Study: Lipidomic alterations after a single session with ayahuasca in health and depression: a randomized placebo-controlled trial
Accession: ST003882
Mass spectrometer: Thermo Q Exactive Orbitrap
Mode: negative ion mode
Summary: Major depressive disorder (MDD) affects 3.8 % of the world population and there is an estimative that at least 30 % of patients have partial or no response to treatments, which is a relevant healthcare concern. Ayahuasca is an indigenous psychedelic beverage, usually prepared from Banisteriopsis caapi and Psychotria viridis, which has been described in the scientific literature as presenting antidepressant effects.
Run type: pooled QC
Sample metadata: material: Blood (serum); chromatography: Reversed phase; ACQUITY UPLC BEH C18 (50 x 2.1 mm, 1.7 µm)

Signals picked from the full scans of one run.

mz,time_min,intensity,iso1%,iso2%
141.0112,3.79,2.2e5,-,-
268.9014,3.81,2.7e5,-,-
234.9288,3.81,1.1e5,-,-
300.2624,3.81,7.2e4,-,-
217.0171,3.82,1.3e5,-,-
216.9156,3.82,1.2e5,-,-
327.2538,3.82,7.7e4,-,-
229.1442,3.82,7.4e4,-,-
201.0159,3.83,7.8e4,-,-
254.9066,3.83,7.2e4,-,-
118.0411,3.84,8.9e4,-,-
129.0194,3.84,7.3e4,-,-
529.8519,3.84,6.9e4,-,-
214.8331,3.84,6.8e4,-,-
444.2622,3.85,6.9e4,-,-
141.0246,3.87,9.8e4,-,-
229.1078,3.87,7.7e4,-,-
396.8763,3.87,7.3e4,-,-
172.9655,3.87,6.9e4,-,-
213.1135,3.87,6.8e4,-,-
358.9504,3.88,8.6e4,-,-
494.8282,3.90,9.0e4,-,-
274.8795,3.90,7.3e4,-,-
452.8737,3.90,7.3e4,-,-
149.0094,3.90,7.0e4,-,-
255.2456,3.92,1.4e5,-,-
435.8609,3.92,9.5e4,-,-
396.1458,3.92,8.5e4,-,-
146.9599,3.93,1.2e5,-,-
125.9003,3.93,1.2e5,-,-
131.0614,3.93,1.0e5,-,-
495.2254,3.93,9.6e4,-,-
261.1343,3.93,6.8e4,-,-
141.0112,3.94,2.4e5,-,-
397.2446,3.94,1.3e5,-,-
323.2207,3.94,9.0e4,-,-
393.2677,3.94,8.1e4,-,-
223.7982,3.94,7.4e4,-,-
468.8368,3.94,7.2e4,-,-
141.0124,3.95,1.7e5,-,-
364.9281,3.95,1.2e5,-,-
419.2392,3.95,1.2e5,-,-
429.1983,3.95,1.1e5,-,-
136.8630,3.95,8.1e4,-,-
156.9514,3.98,7.3e4,-,-
259.1188,3.98,7.2e4,-,-
229.0446,3.98,7.1e4,-,-
286.9509,3.99,8.1e4,-,-
418.9674,3.99,7.5e4,-,-
534.8202,4.00,7.5e4,-,-
142.0121,4.01,8.9e4,-,-
172.9499,4.01,7.4e4,-,-
442.8665,4.03,1.7e5,-,-
216.9160,4.03,1.0e5,-,-
470.8846,4.04,9.9e4,-,-
550.8398,4.05,7.8e4,-,-
206.9803,4.05,7.8e4,-,-
654.8079,4.05,7.6e4,-,-
367.8856,4.05,7.4e4,-,-
331.1761,4.05,6.9e4,-,-
217.0905,4.06,9.2e4,-,-
285.2071,4.06,7.2e4,-,-
197.1183,4.06,7.1e4,-,-
256.9194,4.08,1.4e5,-,-
216.9191,4.08,1.3e5,-,-
140.9727,4.09,1.3e5,-,-
246.9943,4.09,1.0e5,-,-
428.9149,4.09,7.7e4,-,-
452.8736,4.09,7.7e4,-,-
293.9454,4.10,8.3e4,-,-
127.8973,4.12,6.9e4,-,-
410.1621,4.12,6.9e4,-,-
209.9341,4.15,2.2e5,-,-
190.8945,4.15,1.6e5,-,-
146.9598,4.15,1.4e5,-,-
548.2573,4.15,8.0e4,-,-
141.0627,4.16,1.1e5,-,-
572.8048,4.17,1.1e5,-,-
494.8279,4.17,7.5e4,-,-
444.8635,4.17,6.7e4,-,-
521.2372,4.20,7.4e4,-,-
146.9708,4.21,1.3e5,-,-
188.8976,4.22,2.2e5,-,-
217.0138,4.23,2.6e5,-,-
209.0043,4.23,9.5e4,-,-
175.0975,4.23,8.1e4,-,-
517.0034,4.23,7.2e4,-,-
223.7983,4.23,6.7e4,-,-
141.0218,4.25,2.5e5,-,-
157.9941,4.25,7.4e4,-,-
146.9611,4.27,1.1e5,-,-
140.9723,4.30,1.2e5,-,-
194.9399,4.30,8.5e4,-,-
255.1237,4.30,7.8e4,-,-
332.8838,4.31,9.4e4,-,-
141.0109,4.32,2.2e5,-,-
436.8582,4.32,9.4e4,-,-
415.2336,4.32,7.5e4,-,-
240.9454,4.32,7.0e4,-,-
343.1760,4.32,6.7e4,-,-
217.0866,4.33,1.3e5,-,-
307.9931,4.34,2.4e5,-,-
468.8368,4.34,7.4e4,-,-
328.9589,4.36,2.8e5,-,-
249.1497,4.36,9.3e4,-,-
188.9718,4.36,7.2e4,-,-
331.2642,4.37,1.6e5,-,-
125.9001,4.38,1.4e5,-,-
330.9561,4.38,1.3e5,-,-
455.2136,4.38,1.3e5,-,-
687.5414,4.38,7.2e4,-,-
229.1079,4.38,7.2e4,-,-
285.2073,4.38,6.8e4,-,-
217.0129,4.39,2.6e5,-,-
521.2386,4.39,1.7e5,-,-
423.2601,4.39,1.2e5,-,-
125.0431,4.39,9.1e4,-,-
165.0408,4.39,8.7e4,-,-
349.2362,4.39,6.7e4,-,-
439.2376,4.41,3.6e5,29,-
452.2780,4.41,1.9e5,-,-
130.9922,4.41,1.6e5,-,-
282.9709,4.41,1.3e5,-,-
419.2833,4.41,1.3e5,-,-
817.5791,4.41,1.1e5,-,-
157.0505,4.41,8.7e4,-,-
149.0607,4.41,7.8e4,-,-
449.2760,4.41,6.8e4,-,-
223.7984,4.42,9.6e4,-,-
221.8003,4.42,7.3e4,-,-
327.2540,4.42,7.3e4,-,-
231.0872,4.42,7.2e4,-,-
381.3373,4.42,7.2e4,-,-
445.2553,4.43,1.3e5,-,-
217.0171,4.43,1.1e5,-,-
127.9965,4.43,8.0e4,-,-
301.0776,4.43,7.5e4,-,-
478.9335,4.43,7.1e4,-,-
470.2610,4.43,6.8e4,-,-
141.0612,4.44,1.3e5,-,-
217.0891,4.44,1.2e5,-,-
435.8608,4.47,8.3e4,-,-
494.8280,4.47,7.9e4,-,-
283.1551,4.47,6.8e4,-,-
227.0923,4.48,7.6e4,-,-
216.9847,4.48,7.6e4,-,-
188.0104,4.48,7.3e4,-,-
136.8630,4.49,8.2e4,-,-
396.1460,4.49,8.0e4,-,-
141.0112,4.50,2.2e5,-,-
452.0723,4.50,7.5e4,-,-
618.2981,4.50,7.5e4,-,-
357.1918,4.50,7.2e4,-,-
146.9597,4.52,1.3e5,-,-
300.0808,4.52,1.0e5,-,-
125.0431,4.52,9.3e4,-,-
161.0455,4.53,6.9e4,-,-
216.9888,4.54,1.3e5,-,-
209.0043,4.55,9.1e4,-,-
171.0663,4.55,8.1e4,-,-
141.0225,4.57,2.7e5,-,-
217.0139,4.57,2.6e5,-,-
216.9161,4.57,1.0e5,-,-
283.1915,4.58,7.4e4,-,-
169.0169,4.58,7.3e4,-,-
345.1553,4.59,8.3e4,-,-
286.9509,4.59,6.9e4,-,-
407.2649,4.60,7.4e4,-,-
184.0978,4.60,6.8e4,-,-
363.2516,4.61,1.2e5,-,-
389.0764,4.61,7.9e4,-,-
389.1818,4.61,7.8e4,-,-
257.1030,4.61,7.6e4,-,-
361.0120,4.61,7.6e4,-,-
361.1869,4.61,6.9e4,-,-
229.1078,4.61,6.9e4,-,-
146.9600,4.63,1.4e5,-,-
478.2935,4.64,1.3e5,-,-
131.0614,4.64,8.9e4,-,-
217.1080,4.65,8.2e4,-,-
229.1442,4.65,7.6e4,-,-
306.0265,4.66,7.5e4,-,-
378.9850,4.67,8.9e4,-,-
129.0194,4.67,8.8e4,-,-
172.1061,4.67,8.0e4,-,-
215.1652,4.67,7.1e4,-,-
225.1134,4.67,7.0e4,-,-
140.9734,4.69,1.2e5,-,-
217.0902,4.69,1.0e5,-,-
564.3440,4.70,1.3e5,-,-
117.0558,4.70,7.9e4,-,-
347.1711,4.70,7.0e4,-,-
375.2750,4.71,1.1e5,-,-
149.0095,4.72,6.7e4,-,-
146.9601,4.74,1.3e5,-,-
211.9313,4.74,7.2e4,-,-
465.3418,4.75,7.7e4,-,-
255.1239,4.75,7.7e4,-,-
490.2501,4.75,7.2e4,-,-
303.1452,4.75,6.8e4,-,-
298.2468,4.75,6.8e4,-,-
387.2026,4.76,7.7e4,-,-
415.2334,4.76,7.4e4,-,-
406.9361,4.77,8.3e4,-,-
256.9579,4.77,7.8e4,-,-
307.2642,4.79,2.7e5,34,-
297.2798,4.79,6.8e4,-,-
403.1971,4.79,6.8e4,-,-
141.0112,4.80,2.5e5,-,-
142.9097,4.80,7.4e4,-,-
141.0243,4.81,1.1e5,-,-
168.0302,4.82,1.1e5,-,-
249.1496,4.82,8.1e4,-,-
139.0230,4.82,7.5e4,-,-
141.0614,4.83,1.3e5,-,-
216.9944,4.85,2.7e5,-,-
141.0124,4.85,1.9e5,-,-
224.0232,4.86,1.0e5,-,-
231.9431,4.86,7.5e4,-,-
359.2077,4.86,6.9e4,-,-
526.3144,4.87,9.3e4,-,-
157.9941,4.87,8.1e4,-,-
428.9149,4.87,7.9e4,-,-
341.1961,4.87,6.7e4,-,-
146.9598,4.90,1.3e5,-,-
146.9184,4.91,7.1e4,-,-
626.3460,4.92,1.3e5,-,-
418.9130,4.92,8.4e4,-,-
389.0765,4.92,7.8e4,-,-
222.9765,4.92,6.7e4,-,-
216.9887,4.93,1.2e5,-,-
230.0280,4.93,8.4e4,-,-
300.2625,4.95,8.3e4,-,-
301.0778,4.95,7.7e4,-,-
116.0799,4.95,7.3e4,-,-
259.1189,4.95,7.3e4,-,-
206.9805,4.95,6.8e4,-,-
173.0454,4.96,8.6e4,-,-
331.1763,4.96,6.9e4,-,-
300.9121,4.96,6.8e4,-,-
347.8781,4.97,7.4e4,-,-
508.8126,4.98,8.3e4,-,-
541.3233,4.98,6.7e4,-,-
193.0869,5.00,6.9e4,-,-
412.8742,5.00,6.9e4,-,-
197.1183,5.01,6.9e4,-,-
136.9359,5.01,6.8e4,-,-
127.9965,5.01,6.7e4,-,-
298.1564,5.01,6.7e4,-,-
216.9880,5.03,1.2e5,-,-
140.9734,5.03,1.0e5,-,-
431.2282,5.03,8.1e4,-,-
225.1495,5.03,8.1e4,-,-
283.1554,5.04,8.2e4,-,-
197.9631,5.06,1.8e5,-,-
291.0077,5.06,7.6e4,-,-
167.0713,5.06,7.1e4,-,-
217.0139,5.07,2.7e5,-,-
217.0172,5.07,1.3e5,-,-
231.0872,5.07,7.6e4,-,-
169.1234,5.07,7.1e4,-,-
287.0447,5.07,6.8e4,-,-
257.1032,5.07,6.7e4,-,-
216.9888,5.08,1.3e5,-,-
336.9517,5.08,8.5e4,-,-
433.3162,5.08,6.7e4,-,-
375.1662,5.09,7.9e4,-,-
461.2393,5.09,7.2e4,-,-
435.8610,5.09,7.0e4,-,-
552.3307,5.11,1.9e5,-,-
186.1136,5.11,7.9e4,-,-
423.3843,5.12,8.4e4,-,-
345.1553,5.12,7.7e4,-,-
217.0902,5.13,1.1e5,-,-
171.0663,5.13,7.5e4,-,-
319.0338,5.13,6.7e4,-,-
578.3461,5.14,2.6e5,30,-
141.0243,5.16,1.1e5,-,-
297.2799,5.16,8.5e4,-,-
217.1081,5.16,8.2e4,-,-
140.9863,5.16,7.3e4,-,-
217.0139,5.17,3.0e5,-,-
396.9830,5.17,1.2e5,-,-
301.1656,5.17,7.5e4,-,-
453.2887,5.17,7.0e4,-,-
341.2696,5.18,6.9e4,-,-
146.9610,5.19,1.2e5,-,-
361.0120,5.19,8.1e4,-,-
361.1869,5.19,7.1e4,-,-
567.2248,5.20,1.3e5,-,-
547.3113,5.20,8.3e4,-,-
189.0073,5.20,8.0e4,-,-
229.0446,5.20,7.5e4,-,-
169.0169,5.20,6.9e4,-,-
365.2462,5.22,3.4e5,31,39
172.1061,5.22,7.7e4,-,-
298.1563,5.22,7.3e4,-,-
375.2752,5.23,1.6e5,-,-
353.9292,5.23,8.9e4,-,-
161.0455,5.23,7.3e4,-,-
216.9944,5.24,3.2e5,-,-
217.0871,5.24,1.3e5,-,-
295.2643,5.24,9.1e4,-,-
231.0872,5.24,6.8e4,-,-
217.0214,5.27,9.6e4,-,-
329.1606,5.27,9.2e4,-,-
254.9068,5.27,7.3e4,-,-
406.9362,5.28,7.1e4,-,-
541.3230,5.29,8.0e4,-,-
139.0765,5.29,7.0e4,-,-
127.9966,5.29,6.8e4,-,-
290.9058,5.29,6.8e4,-,-
146.9599,5.30,1.4e5,-,-
624.2360,5.30,8.4e4,-,-
391.3156,5.30,6.8e4,-,-
141.0111,5.32,2.5e5,-,-
216.9190,5.32,1.6e5,-,-
140.9720,5.32,1.3e5,-,-
217.0172,5.32,1.2e5,-,-
125.0431,5.32,7.6e4,-,-
413.2207,5.32,7.3e4,-,-
188.9719,5.32,6.9e4,-,-
117.0557,5.33,9.6e4,-,-
189.9796,5.33,7.7e4,-,-
428.9151,5.33,7.0e4,-,-
336.9518,5.34,8.1e4,-,-
139.0231,5.34,7.4e4,-,-
424.8559,5.34,7.2e4,-,-
301.0775,5.35,7.2e4,-,-
149.0094,5.35,6.9e4,-,-
457.9984,5.36,9.3e4,-,-
136.8630,5.36,7.4e4,-,-
336.8937,5.36,7.3e4,-,-
378.9849,5.36,7.2e4,-,-
224.0234,5.38,8.8e4,-,-
141.0607,5.39,1.2e5,-,-
251.1483,5.39,8.0e4,-,-
213.1135,5.39,7.6e4,-,-
217.0134,5.40,2.8e5,-,-
229.1443,5.40,9.1e4,-,-
407.2652,5.40,8.8e4,-,-
225.1132,5.40,8.6e4,-,-
283.1916,5.40,7.8e4,-,-
171.0662,5.40,6.7e4,-,-
249.1496,5.41,8.5e4,-,-
313.2385,5.41,6.9e4,-,-
219.9991,5.43,1.1e5,-,-
271.1189,5.43,1.0e5,-,-
173.0455,5.43,9.7e4,-,-
494.3415,5.43,9.5e4,-,-
618.2987,5.44,4.0e5,28,-
389.4978,5.44,2.2e5,-,-
215.0925,5.44,2.1e5,-,-
392.2655,5.44,1.9e5,-,-
547.3111,5.44,1.1e5,-,-
194.9280,5.44,1.1e5,-,-
301.1656,5.44,9.9e4,-,-
452.0724,5.44,8.6e4,-,-
418.9130,5.44,8.3e4,-,-
508.3565,5.44,8.2e4,-,-
285.2072,5.44,8.0e4,-,-
231.0872,5.44,8.0e4,-,-
185.0279,5.44,7.9e4,-,-
513.3022,5.45,2.5e5,-,-
471.2817,5.45,2.4e5,-,-
591.2797,5.45,2.1e5,-,-
389.0886,5.45,2.0e5,-,-
453.2892,5.45,1.4e5,-,-
445.2569,5.45,1.4e5,-,-
531.2841,5.45,1.3e5,-,-
372.2753,5.45,1.2e5,-,-
140.9731,5.45,1.1e5,-,-
593.2769,5.45,1.1e5,-,-
178.9631,5.45,1.1e5,-,-
318.0368,5.45,1.0e5,-,-
153.0921,5.45,9.6e4,-,-
175.0975,5.45,9.4e4,-,-
616.3255,5.45,8.9e4,-,-
100.9336,5.45,8.7e4,-,-
333.1555,5.45,7.5e4,-,-
415.2338,5.45,7.5e4,-,-
471.2633,5.45,6.8e4,-,-
539.3456,5.45,6.7e4,-,-
243.1602,5.46,1.2e5,-,-
157.0356,5.46,9.1e4,-,-
227.0925,5.46,9.1e4,-,-
127.0764,5.46,8.7e4,-,-
123.0564,5.46,7.8e4,-,-
193.0870,5.46,7.4e4,-,-
245.1030,5.46,7.4e4,-,-
259.1552,5.46,6.7e4,-,-
216.9921,5.48,3.3e5,-,-
141.0110,5.48,2.5e5,-,-
337.2360,5.48,1.4e5,-,-
336.9518,5.48,1.2e5,-,-
319.0334,5.48,1.1e5,-,-
313.1652,5.48,1.0e5,-,-
510.3285,5.48,1.0e5,-,-
229.1080,5.48,1.0e5,-,-
271.2283,5.48,1.0e5,-,-
